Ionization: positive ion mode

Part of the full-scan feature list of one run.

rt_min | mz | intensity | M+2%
10.30 | 735.246 | 2.5e1 | -
10.30 | 285.107 | 2.4e1 | -
10.30 | 111.524 | 1.9e1 | -
10.32 | 571.193 | 5.7e1 | -
10.32 | 707.270 | 4.8e1 | -
10.32 | 734.217 | 2.8e1 | -
10.32 | 309.187 | 2.4e1 | -
10.32 | 285.113 | 1.9e1 | -
10.32 | 139.993 | 1.9e1 | -
10.32 | 730.736 | 1.8e1 | -
10.32 | 703.278 | 1.8e1 | -
10.32 | 269.170 | 1.3e1 | -
10.33 | 573.202 | 2.3e1 | -
10.33 | 279.226 | 1.5e1 | -
10.33 | 813.142 | 1.2e1 | -
10.34 | 184.986 | 1.4e1 | -
10.36 | 615.249 | 2.8e1 | -
10.36 | 143.964 | 1.5e1 | -
10.37 | 376.287 | 1.5e1 | -
10.37 | 191.172 | 1.4e1 | -
10.38 | 141.962 | 3.7e1 | -
10.38 | 1032.429 | 2.2e1 | -
10.38 | 1209.523 | 2.0e1 | -
10.38 | 111.521 | 1.9e1 | -
10.38 | 474.217 | 1.7e1 | -
10.38 | 390.298 | 6.3e1 | -
10.38 | 569.189 | 3.1e1 | -
10.38 | 1210.546 | 1.7e1 | -
10.38 | 708.292 | 1.7e1 | -
10.39 | 515.289 | 5.8e1 | -
10.39 | 706.280 | 4.9e1 | -
10.39 | 367.627 | 4.6e1 | -
10.39 | 1152.542 | 4.6e1 | -
10.40 | 405.322 | 2.2e1 | -
10.40 | 113.018 | 1.7e1 | -
10.40 | 1033.436 | 1.7e1 | -
10.41 | 1032.447 | 2.7e1 | -
10.41 | 391.300 | 1.2e1 | -
10.43 | 478.257 | 3.0e1 | -
10.43 | 100.512 | 2.6e1 | -
10.43 | 111.524 | 2.0e1 | -
10.44 | 110.021 | 3.3e1 | -
10.44 | 130.967 | 3.1e1 | -
10.44 | 115.970 | 1.7e1 | -
10.44 | 1048.427 | 1.5e1 | -
10.44 | 450.189 | 1.5e1 | -
10.45 | 404.314 | 5.0e1 | -
10.45 | 111.989 | 1.7e1 | -
10.45 | 286.619 | 1.3e1 | -
10.47 | 540.262 | 5.2e1 | -
10.47 | 412.182 | 2.9e1 | -
10.47 | 618.203 | 1.4e1 | -
10.48 | 492.238 | 7.3e1 | -
10.49 | 112.019 | 5.9e1 | -
10.49 | 452.207 | 4.1e1 | -
10.49 | 111.522 | 1.7e1 | -
10.49 | 128.955 | 3.6e1 | -
10.54 | 130.972 | 2.9e1 | -
10.54 | 617.208 | 2.2e1 | -
10.55 | 497.277 | 7.4e1 | -
10.55 | 569.196 | 2.4e1 | -
10.55 | 460.235 | 1.5e1 | -
10.56 | 704.267 | 7.4e1 | -
10.56 | 515.284 | 6.7e1 | -
10.56 | 732.228 | 5.1e1 | -
10.56 | 1375.587 | 4.1e1 | -
10.56 | 677.304 | 3.9e1 | -
10.56 | 243.199 | 3.4e1 | -
10.56 | 673.257 | 3.2e1 | -
10.56 | 1043.432 | 2.6e1 | -
10.56 | 722.367 | 2.2e1 | -
10.56 | 593.209 | 2.0e1 | -
10.56 | 568.185 | 1.8e1 | -
10.56 | 154.990 | 1.4e1 | -
10.57 | 659.311 | 6.8e1 | -
10.57 | 633.230 | 3.3e1 | -
10.57 | 573.186 | 1.4e1 | -
10.57 | 111.984 | 1.3e1 | -
10.58 | 368.129 | 4.3e1 | -
10.58 | 366.132 | 3.2e1 | -
10.58 | 516.280 | 2.2e1 | -
10.58 | 309.185 | 2.0e1 | -
10.58 | 779.230 | 1.7e1 | -
10.58 | 143.958 | 1.3e1 | -
10.59 | 286.110 | 2.2e1 | -
10.59 | 358.140 | 2.2e1 | -
10.60 | 595.241 | 6.1e1 | -
10.61 | 617.223 | 4.1e1 | -
10.61 | 111.989 | 2.0e1 | -
10.65 | 732.232 | 3.3e1 | -
10.65 | 660.314 | 1.9e1 | -
10.65 | 569.198 | 2.2e1 | -
10.65 | 458.237 | 2.0e1 | -
10.65 | 469.113 | 1.2e1 | -
10.66 | 100.512 | 2.5e1 | -
10.66 | 113.017 | 1.3e1 | -
10.67 | 468.286 | 2.7e1 | -
10.69 | 617.215 | 3.1e1 | -
10.69 | 702.302 | 1.3e1 | -
10.71 | 492.242 | 4.1e1 | -
10.71 | 1049.433 | 1.5e1 | -
10.72 | 130.969 | 2.5e1 | -
10.72 | 111.525 | 2.1e1 | -
10.73 | 540.256 | 3.6e1 | -
10.73 | 494.269 | 1.4e1 | -
10.74 | 143.965 | 2.0e1 | -
10.75 | 141.962 | 3.8e1 | -
10.75 | 184.987 | 2.3e1 | -
10.76 | 112.516 | 1.6e1 | -
10.76 | 158.002 | 1.3e1 | -
10.79 | 520.275 | 4.8e1 | -
10.80 | 139.989 | 3.5e1 | -
10.81 | 115.967 | 2.6e1 | -
10.82 | 112.521 | 1.4e1 | -
10.86 | 1017.449 | 2.8e1 | -
10.87 | 241.870 | 1.5e1 | -
10.87 | 130.971 | 2.6e1 | -
10.88 | 140.994 | 1.9e1 | -
10.88 | 184.986 | 1.8e1 | -
10.89 | 110.022 | 2.9e1 | -
10.91 | 186.959 | 3.7e1 | -
10.92 | 184.981 | 2.4e1 | -
10.93 | 158.962 | 7.5e1 | -
10.93 | 1046.455 | 2.2e1 | -
10.95 | 141.962 | 3.6e1 | -
10.96 | 100.512 | 2.9e1 | -
10.96 | 353.128 | 1.5e1 | -
10.97 | 577.242 | 3.7e1 | -
10.98 | 1017.453 | 3.9e1 | -
10.98 | 139.989 | 3.1e1 | -
10.99 | 351.130 | 2.2e1 | -
11.00 | 1016.444 | 5.7e1 | -
11.00 | 143.959 | 1.7e1 | -
11.01 | 141.965 | 4.5e1 | -
11.01 | 141.001 | 1.6e1 | -
11.02 | 113.022 | 1.4e1 | -
11.03 | 130.971 | 2.8e1 | -
11.03 | 331.109 | 1.8e1 | -
11.05 | 696.357 | 3.9e1 | -
11.05 | 355.265 | 3.6e1 | -
11.06 | 317.194 | 2.0e1 | -
11.06 | 500.289 | 1.5e1 | -
11.09 | 111.983 | 1.5e1 | -
11.10 | 241.881 | 1.8e1 | -
11.10 | 430.853 | 1.4e1 | -
11.12 | 506.226 | 4.5e1 | -
11.12 | 561.145 | 3.3e1 | -
11.13 | 335.239 | 3.9e1 | -
11.13 | 461.157 | 1.9e1 | -
11.14 | 469.205 | 6.9e1 | -
11.14 | 558.123 | 5.6e1 | -
11.14 | 1009.412 | 5.4e1 | -
11.14 | 559.136 | 5.0e1 | -
11.14 | 1031.382 | 2.1e1 | -
11.14 | 470.194 | 1.8e1 | -
11.14 | 461.165 | 1.7e1 | -
11.15 | 467.105 | 2.2e1 | -
11.15 | 558.130 | 4.2e1 | -
11.16 | 112.519 | 1.3e1 | -
11.17 | 139.993 | 2.9e1 | -
11.17 | 111.522 | 1.9e1 | -
11.18 | 128.952 | 2.6e1 | -
11.19 | 494.278 | 2.8e1 | -
11.20 | 955.489 | 4.4e1 | -
11.20 | 534.170 | 2.5e1 | -
11.20 | 577.168 | 1.8e1 | -
11.20 | 500.239 | 6.2e1 | -
11.20 | 494.297 | 2.0e1 | -
11.21 | 410.172 | 2.6e1 | -
11.21 | 1018.966 | 1.6e1 | -
11.23 | 1014.701 | 2.4e1 | -
11.24 | 998.547 | 3.7e1 | -
11.24 | 1352.615 | 3.4e1 | -
11.24 | 453.211 | 3.4e1 | -
11.24 | 1352.931 | 2.9e1 | -
11.24 | 1040.598 | 2.8e1 | -
11.24 | 1014.722 | 2.8e1 | -
11.24 | 186.955 | 2.4e1 | -
11.24 | 1014.447 | 2.2e1 | -
11.24 | 549.751 | 1.3e1 | -
11.25 | 523.318 | 7.3e1 | -
11.25 | 1039.572 | 6.4e1 | -
11.25 | 240.093 | 3.9e1 | -
11.25 | 288.617 | 3.0e1 | -
11.25 | 1352.300 | 2.8e1 | -
11.25 | 620.214 | 2.4e1 | -
11.25 | 337.150 | 1.8e1 | -
11.25 | 334.145 | 1.6e1 | -
11.26 | 287.617 | 3.1e1 | -
11.26 | 548.755 | 2.2e1 | -
11.26 | 526.228 | 2.2e1 | -
11.26 | 289.620 | 1.7e1 | -
11.27 | 1015.211 | 2.0e1 | -
11.27 | 1357.605 | 1.6e1 | -
11.27 | 536.159 | 1.5e1 | -
11.28 | 535.178 | 2.4e1 | -
11.28 | 128.959 | 2.3e1 | -
11.28 | 638.139 | 1.4e1 | -
11.28 | 141.989 | 1.3e1 | -
11.29 | 642.185 | 2.0e1 | -
11.29 | 1018.456 | 1.3e1 | -
11.30 | 637.152 | 5.4e1 | -
11.30 | 596.253 | 3.7e1 | -
11.30 | 623.218 | 1.3e1 | -
11.31 | 602.212 | 4.2e1 | -
11.31 | 632.149 | 5.2e1 | -
11.31 | 1039.570 | 2.0e1 | -
11.31 | 1353.282 | 1.6e1 | -
11.32 | 636.158 | 3.8e1 | -
11.33 | 1056.547 | 5.9e1 | -
11.33 | 634.147 | 3.2e1 | -
11.34 | 355.266 | 4.4e1 | -
11.34 | 632.142 | 4.2e1 | -
11.34 | 243.207 | 3.8e1 | -
11.34 | 1147.406 | 3.2e1 | -
11.34 | 545.739 | 3.0e1 | -
11.34 | 431.166 | 2.4e1 | -
11.34 | 143.958 | 1.4e1 | -
11.34 | 1154.429 | 1.4e1 | -
11.35 | 568.189 | 6.1e1 | -
11.35 | 186.961 | 3.2e1 | -
11.35 | 553.244 | 2.8e1 | -
11.35 | 515.284 | 2.7e1 | -
11.36 | 701.314 | 6.7e1 | -
11.37 | 141.959 | 3.7e1 | -
11.37 | 602.222 | 2.9e1 | -
11.37 | 543.734 | 2.2e1 | -
11.37 | 1082.443 | 1.3e1 | -
11.37 | 561.232 | 6.9e1 | -
11.38 | 637.154 | 4.1e1 | -
11.38 | 130.970 | 2.4e1 | -
11.38 | 111.525 | 2.1e1 | -
11.39 | 529.270 | 1.3e1 | -
11.40 | 110.021 | 2.6e1 | -
11.42 | 139.989 | 3.4e1 | -
11.42 | 515.293 | 2.1e1 | -
11.42 | 184.986 | 2.0e1 | -
11.42 | 617.191 | 2.0e1 | -
11.42 | 572.203 | 1.2e1 | -
11.44 | 1051.506 | 4.5e1 | -
11.44 | 524.241 | 3.3e1 | -
11.44 | 263.222 | 2.2e1 | -
11.45 | 992.531 | 3.2e1 | -
11.46 | 500.243 | 7.3e1 | -
11.46 | 982.451 | 4.9e1 | -
11.46 | 482.294 | 3.8e1 | -
11.46 | 528.206 | 2.4e1 | -
11.46 | 141.990 | 1.7e1 | -
11.46 | 532.169 | 1.3e1 | -
11.47 | 955.495 | 4.1e1 | -
11.47 | 275.189 | 3.3e1 | -
11.47 | 141.960 | 2.8e1 | -
11.47 | 558.130 | 2.5e1 | -
11.47 | 559.135 | 2.1e1 | -
11.47 | 983.433 | 1.9e1 | -
11.48 | 984.457 | 6.2e1 | -
11.48 | 334.236 | 2.8e1 | -
11.48 | 530.219 | 2.5e1 | -
11.48 | 128.954 | 2.3e1 | -
11.49 | 562.143 | 1.2e1 | -
11.50 | 412.185 | 5.2e1 | -
11.50 | 110.023 | 2.3e1 | -
11.50 | 300.962 | 1.5e1 | -
11.50 | 522.803 | 1.5e1 | -
11.51 | 488.213 | 5.1e1 | -
11.51 | 997.535 | 3.5e1 | -
11.51 | 548.247 | 2.4e1 | -
11.51 | 141.985 | 2.2e1 | -
11.51 | 184.982 | 2.2e1 | -
11.51 | 541.724 | 1.8e1 | -
11.52 | 1027.520 | 2.6e1 | -
11.52 | 619.199 | 2.0e1 | -
11.52 | 413.182 | 1.8e1 | -
11.53 | 480.274 | 6.9e1 | -
11.53 | 490.234 | 2.8e1 | -
11.53 | 278.615 | 1.7e1 | -
11.53 | 288.123 | 1.4e1 | -
11.53 | 392.156 | 1.8e1 | -
11.53 | 154.995 | 1.7e1 | -
11.54 | 130.968 | 1.9e1 | -
11.55 | 143.959 | 1.8e1 | -
11.55 | 111.523 | 1.7e1 | -
11.55 | 1049.468 | 1.7e1 | -
11.57 | 423.250 | 3.1e1 | -
11.57 | 1074.390 | 1.5e1 | -
11.58 | 100.511 | 3.0e1 | -
11.58 | 1043.474 | 2.7e1 | -
11.58 | 993.510 | 2.4e1 | -
11.58 | 1079.419 | 2.2e1 | -
11.59 | 544.243 | 6.5e1 | -
11.59 | 515.287 | 5.3e1 | -
11.59 | 544.730 | 3.9e1 | -
11.59 | 1057.540 | 3.9e1 | -
11.59 | 1075.397 | 3.8e1 | -
11.59 | 635.154 | 3.6e1 | -
11.59 | 262.221 | 3.3e1 | -
11.59 | 540.240 | 2.4e1 | -
11.59 | 279.218 | 2.3e1 | -
11.59 | 1078.399 | 2.2e1 | -
11.59 | 511.216 | 7.2e1 | -
11.59 | 569.194 | 6.0e1 | -
11.59 | 243.204 | 5.5e1 | -
11.59 | 571.196 | 5.3e1 | -
11.59 | 309.194 | 4.1e1 | -
11.59 | 545.745 | 3.7e1 | -
11.59 | 545.223 | 3.3e1 | -
11.59 | 186.962 | 3.2e1 | -
11.59 | 610.198 | 2.6e1 | -
11.59 | 1083.433 | 2.2e1 | -
11.59 | 516.296 | 1.7e1 | -
11.60 | 568.195 | 5.3e1 | -
11.61 | 143.962 | 1.8e1 | -
11.64 | 113.017 | 2.0e1 | -
11.65 | 115.966 | 2.0e1 | -
11.66 | 115.974 | 1.7e1 | -
11.66 | 678.326 | 1.3e1 | -
11.67 | 677.312 | 3.5e1 | -
11.67 | 571.205 | 2.7e1 | -
11.67 | 331.267 | 1.8e1 | -
11.67 | 584.230 | 1.5e1 | -
11.68 | 539.251 | 3.5e1 | -
11.68 | 243.208 | 3.1e1 | -
11.69 | 650.170 | 2.4e1 | -
11.70 | 651.166 | 3.3e1 | -
11.70 | 561.233 | 2.3e1 | -
11.71 | 128.955 | 2.0e1 | -
11.73 | 111.525 | 3.2e1 | -
11.74 | 158.963 | 4.9e1 | -
11.74 | 186.961 | 3.0e1 | -
11.74 | 653.181 | 3.0e1 | -
11.75 | 139.990 | 4.8e1 | -
11.75 | 523.243 | 4.6e1 | -
11.75 | 143.965 | 2.7e1 | -
11.75 | 100.015 | 1.3e1 | -
11.75 | 306.268 | 1.3e1 | -
11.76 | 1469.965 | 2.0e1 | -
11.76 | 1470.625 | 1.5e1 | -
11.77 | 111.522 | 2.7e1 | -
11.77 | 1117.933 | 1.7e1 | -
11.77 | 1115.942 | 1.4e1 | -
11.78 | 1103.207 | 4.8e1 | -
11.78 | 1102.460 | 4.6e1 | -
11.78 | 140.995 | 1.7e1 | -
11.79 | 1102.719 | 5.4e1 | -
11.79 | 1117.679 | 1.3e1 | -
11.80 | 1103.451 | 5.1e1 | -
11.80 | 545.352 | 3.3e1 | -
11.80 | 338.264 | 2.7e1 | -
11.80 | 909.396 | 2.5e1 | -
11.80 | 546.340 | 1.8e1 | -
11.80 | 1108.694 | 1.3e1 | -
11.80 | 454.265 | 6.6e1 | -
11.80 | 184.983 | 2.8e1 | -
11.81 | 154.994 | 1.9e1 | -
11.83 | 523.246 | 3.6e1 | -
11.84 | 186.957 | 2.4e1 | -
11.85 | 130.970 | 1.8e1 | -
11.86 | 113.968 | 4.7e1 | -
11.86 | 113.018 | 1.9e1 | -
11.86 | 165.987 | 1.6e1 | -
11.89 | 112.520 | 2.3e1 | -
11.90 | 529.219 | 3.6e1 | -
11.91 | 507.239 | 4.1e1 | -
11.91 | 489.229 | 7.7e1 | -
11.91 | 336.246 | 5.4e1 | -
11.92 | 455.190 | 6.1e1 | -
11.93 | 261.212 | 4.1e1 | -
11.93 | 489.118 | 2.2e1 | -
11.94 | 184.982 | 3.2e1 | -
11.94 | 434.208 | 2.9e1 | -
11.94 | 101.072 | 1.3e1 | -
11.95 | 337.253 | 2.2e1 | -
11.95 | 487.124 | 2.0e1 | -
11.95 | 130.971 | 1.5e1 | -
11.96 | 100.512 | 4.1e1 | -
11.96 | 487.112 | 1.5e1 | -
11.97 | 415.203 | 5.0e1 | -
11.97 | 545.348 | 4.4e1 | -
11.97 | 261.217 | 4.1e1 | -
11.97 | 115.969 | 2.8e1 | -
11.97 | 909.409 | 2.0e1 | -
11.98 | 140.996 | 3.0e1 | -
11.99 | 158.964 | 4.7e1 | -
11.99 | 865.390 | 1.3e1 | -
11.99 | 262.210 | 1.2e1 | -
12.02 | 125.966 | 1.2e1 | -
12.02 | 445.287 | 5.6e1 | -
12.02 | 677.329 | 3.6e1 | -
12.03 | 440.328 | 2.7e1 | -
12.03 | 331.274 | 1.9e1 | -
12.04 | 677.317 | 4.6e1 | -
12.04 | 703.340 | 4.5e1 | -
12.04 | 484.348 | 3.1e1 | -
12.05 | 141.961 | 2.9e1 | -
12.05 | 366.311 | 2.9e1 | -
12.05 | 410.326 | 1.8e1 | -
12.05 | 456.201 | 1.4e1 | -
12.06 | 111.522 | 2.6e1 | -
12.06 | 291.242 | 2.1e1 | -
12.07 | 143.963 | 2.7e1 | -
